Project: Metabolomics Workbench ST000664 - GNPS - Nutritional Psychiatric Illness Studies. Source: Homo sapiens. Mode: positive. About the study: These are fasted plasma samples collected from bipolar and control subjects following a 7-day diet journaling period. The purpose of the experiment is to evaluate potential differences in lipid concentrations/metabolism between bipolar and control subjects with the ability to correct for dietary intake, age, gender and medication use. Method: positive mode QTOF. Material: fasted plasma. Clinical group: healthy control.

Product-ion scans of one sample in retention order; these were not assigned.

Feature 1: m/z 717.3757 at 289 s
97.0791 (39), 184.0736 (21), 214.1771 (15), 223.0545 (21), 244.1797 (9), 271.2056 (11), 272.2035 (10), 279.1068 (14), 279.1208 (18), 280.1149 (19), 280.1295 (9), 335.1681 (8), 336.1791 (8), 398.0665 (27), 433.1465 (22), 434.1604 (12), 453.1193 (26), 453.1361 (14), 454.1272 (44), 509.1839 (60), 509.2059 (11), 510.1891 (100), 514.7402 (8), 566.2543 (9), 621.3107 (21), 622.3118 (71), 644.2896 (30), 717.3779 (73)

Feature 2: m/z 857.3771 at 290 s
195.0351 (22), 237.0829 (100), 857.3807 (34)

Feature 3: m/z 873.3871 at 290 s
59.0626 (11), 195.0353 (32), 253.0894 (100), 643.2906 (5), 679.3615 (96), 873.4000 (15)

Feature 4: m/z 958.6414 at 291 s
509.1852 (10), 565.2429 (10), 621.3076 (100), 958.6391 (40)

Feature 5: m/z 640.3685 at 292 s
454.1252 (4), 455.1282 (5), 510.1875 (13), 511.1905 (25), 566.2489 (6), 567.2526 (23), 622.3114 (5), 623.3132 (100)

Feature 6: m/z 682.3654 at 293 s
59.0637 (6), 509.1867 (6), 510.1849 (13), 566.2486 (12), 621.3063 (16), 622.3091 (79), 682.3669 (100)

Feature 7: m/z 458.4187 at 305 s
156.1378 (3), 174.1476 (11), 324.2725 (1), 325.3109 (18), 423.3801 (1), 440.3924 (1), 458.4182 (100)

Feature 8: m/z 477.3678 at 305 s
59.0627 (100), 195.0332 (7), 223.0510 (10), 271.2051 (6), 335.1755 (30), 417.1602 (55), 460.2812 (9)

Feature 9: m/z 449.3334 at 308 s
59.0628 (97), 195.0341 (9), 431.3920 (14), 431.4199 (6), 449.3385 (100)

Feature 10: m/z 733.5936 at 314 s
184.0726 (30), 675.5406 (100), 733.5938 (14)

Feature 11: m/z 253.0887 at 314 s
59.0633 (43), 116.9686 (70), 134.9794 (5), 195.0368 (100), 253.0906 (11)

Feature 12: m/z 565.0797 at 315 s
195.0364 (25), 310.9960 (5), 329.0086 (11), 371.0540 (100), 565.0801 (9)

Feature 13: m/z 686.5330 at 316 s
184.0741 (47), 343.0185 (6), 514.4600 (34), 638.4521 (43), 675.5436 (100), 676.5345 (6), 686.5255 (31)

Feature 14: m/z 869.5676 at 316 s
184.0737 (23), 675.5419 (100), 869.5665 (20)

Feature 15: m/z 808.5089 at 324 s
184.0723 (10), 540.4739 (17), 664.4669 (33), 723.5399 (100)

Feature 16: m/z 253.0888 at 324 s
59.0631 (44), 116.9687 (69), 134.9787 (6), 195.0367 (100), 253.0892 (12)

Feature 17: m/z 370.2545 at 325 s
86.0976 (3), 118.9210 (5), 119.0830 (1), 120.9384 (1), 136.9300 (6), 162.9471 (22), 180.9618 (2), 184.0699 (4), 195.0374 (1), 222.0229 (8), 239.1399 (2), 240.0349 (5), 252.1387 (1), 262.2582 (9), 263.2372 (1), 294.2102 (4), 361.2488 (22), 370.2573 (100)

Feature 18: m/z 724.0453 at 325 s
540.4725 (81), 541.4772 (21), 664.4653 (100), 665.4683 (35), 721.2251 (7)

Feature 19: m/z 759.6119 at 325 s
184.0733 (31), 701.5576 (100)

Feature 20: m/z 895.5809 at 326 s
184.0746 (19), 701.5558 (100), 895.5827 (25)

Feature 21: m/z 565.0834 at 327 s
195.0350 (21), 310.9958 (5), 329.0070 (12), 371.0529 (100), 565.0800 (10)

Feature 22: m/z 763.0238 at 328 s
184.0729 (15), 444.2214 (3), 473.2761 (7), 500.5018 (3), 540.4710 (17), 576.4910 (8), 664.4503 (14), 664.4775 (9), 664.4886 (5), 680.4557 (7), 702.4702 (3), 704.5040 (12), 704.5284 (15), 704.5759 (9), 720.5157 (8), 720.5522 (4), 723.5319 (53), 732.0233 (23), 732.0568 (7), 733.0236 (5), 763.0300 (100)

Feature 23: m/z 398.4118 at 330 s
59.0630 (100), 278.0386 (4), 338.9635 (13), 381.3597 (7), 398.4111 (49)

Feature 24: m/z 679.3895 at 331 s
59.0627 (72), 184.0739 (100), 185.0769 (24), 186.0768 (9), 621.3386 (10), 621.3561 (25)

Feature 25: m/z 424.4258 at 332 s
59.0633 (100), 239.1510 (9), 364.1904 (5), 364.2551 (18), 407.3399 (7), 424.4286 (38)

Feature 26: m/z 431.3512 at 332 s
116.9672 (3), 137.0605 (1), 151.0759 (2), 163.1112 (1), 164.1165 (1), 165.0574 (1), 165.0906 (3), 166.0937 (3), 167.0703 (9), 167.0956 (1), 175.1116 (1), 177.0893 (1), 178.0944 (1), 189.0920 (1), 193.0858 (1), 195.0359 (12), 195.1023 (1), 203.1055 (1), 205.1193 (1), 206.1285 (1), 207.1035 (1), 207.1300 (1), 221.1181 (1), 237.0838 (17), 305.2131 (1), 403.3492 (1), 413.3419 (3), 431.3559 (100)

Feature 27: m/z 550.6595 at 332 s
59.0624 (100), 184.0697 (10)

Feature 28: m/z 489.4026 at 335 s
59.0629 (19), 116.9668 (1), 179.1070 (1), 195.0338 (9), 219.0330 (1), 237.0855 (15), 295.1413 (4), 429.0065 (1), 429.3784 (1), 431.1079 (1), 431.3518 (6), 489.4030 (100)

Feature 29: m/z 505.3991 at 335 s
59.0626 (100), 505.4033 (94)

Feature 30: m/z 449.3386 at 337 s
59.0633 (72), 71.0931 (5), 86.1007 (5), 116.9768 (3), 195.0400 (18), 196.0388 (6), 197.0434 (24), 255.0128 (23), 431.3880 (45), 449.3377 (100)

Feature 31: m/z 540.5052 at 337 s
59.0642 (26), 89.0615 (21), 133.0827 (9), 195.0411 (11), 327.2025 (100), 350.0969 (30), 523.4169 (46), 540.5033 (89)

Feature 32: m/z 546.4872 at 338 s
83.0867 (9), 100.1144 (83), 427.0065 (18), 529.3643 (18), 546.4832 (100)

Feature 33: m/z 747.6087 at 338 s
184.0726 (66), 689.5566 (100), 747.6017 (88)

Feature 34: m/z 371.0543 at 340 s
59.0629 (16), 116.9679 (47), 134.9818 (5), 159.0159 (4), 192.8955 (5), 195.0357 (95), 252.9610 (6), 268.9477 (5), 310.9983 (10), 329.0113 (20), 353.0457 (10), 371.0536 (100)

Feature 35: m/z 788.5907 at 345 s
184.0728 (16), 730.5347 (100), 788.5928 (25)

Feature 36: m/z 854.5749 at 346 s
184.0734 (15), 577.5166 (46), 837.5435 (6), 854.5674 (100)

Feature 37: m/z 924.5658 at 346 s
184.0732 (11), 730.5330 (100), 924.5613 (25)

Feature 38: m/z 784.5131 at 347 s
184.0733 (23), 219.1740 (100), 643.4882 (4)

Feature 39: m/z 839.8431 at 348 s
184.0736 (12), 579.5381 (12), 780.5493 (7), 781.5543 (100)

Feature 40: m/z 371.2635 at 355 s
86.0990 (3), 104.1102 (2), 116.9627 (2), 116.9702 (4), 118.9212 (5), 136.9322 (5), 162.9478 (30), 166.0613 (2), 180.9554 (7), 195.0361 (7), 222.0198 (8), 239.1391 (3), 240.0296 (5), 264.2686 (21), 268.2623 (8), 329.0067 (1), 341.7223 (5), 362.2584 (30), 371.2657 (100)

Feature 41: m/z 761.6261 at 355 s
184.0747 (32), 703.5728 (100), 761.6257 (12)

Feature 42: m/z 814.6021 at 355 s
184.0742 (14), 756.5530 (100), 814.6046 (18)

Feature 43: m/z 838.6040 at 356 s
184.0746 (13), 780.5513 (100), 838.6042 (14)

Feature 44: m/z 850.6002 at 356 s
184.0733 (14), 780.5519 (5), 792.5522 (100)

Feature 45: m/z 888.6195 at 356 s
184.0741 (10), 628.5380 (15), 830.5680 (100), 888.6254 (18)

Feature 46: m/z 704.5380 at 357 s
125.0005 (6), 184.0733 (100), 185.0763 (42), 686.5663 (11), 702.3123 (6)

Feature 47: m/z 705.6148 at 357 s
184.0739 (100), 185.0769 (39), 186.0779 (17), 687.5668 (5)

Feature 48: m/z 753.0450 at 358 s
184.0742 (53), 542.4751 (17), 619.4579 (23), 619.4797 (8), 666.4670 (10), 666.4900 (20), 666.5147 (7), 667.4897 (4), 703.5737 (96), 705.5797 (6), 725.5474 (100), 725.5884 (6), 726.5295 (7), 743.4598 (19), 753.0379 (31)

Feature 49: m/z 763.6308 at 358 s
184.0737 (24), 185.0757 (6), 622.4832 (4), 704.5750 (12), 705.5780 (100), 763.6348 (11)

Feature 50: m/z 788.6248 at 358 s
184.0728 (25), 603.5341 (15), 647.4990 (10), 730.5359 (9), 770.6116 (2), 788.6226 (100)

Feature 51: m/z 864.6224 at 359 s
184.0735 (11), 806.5670 (100), 864.6202 (16)
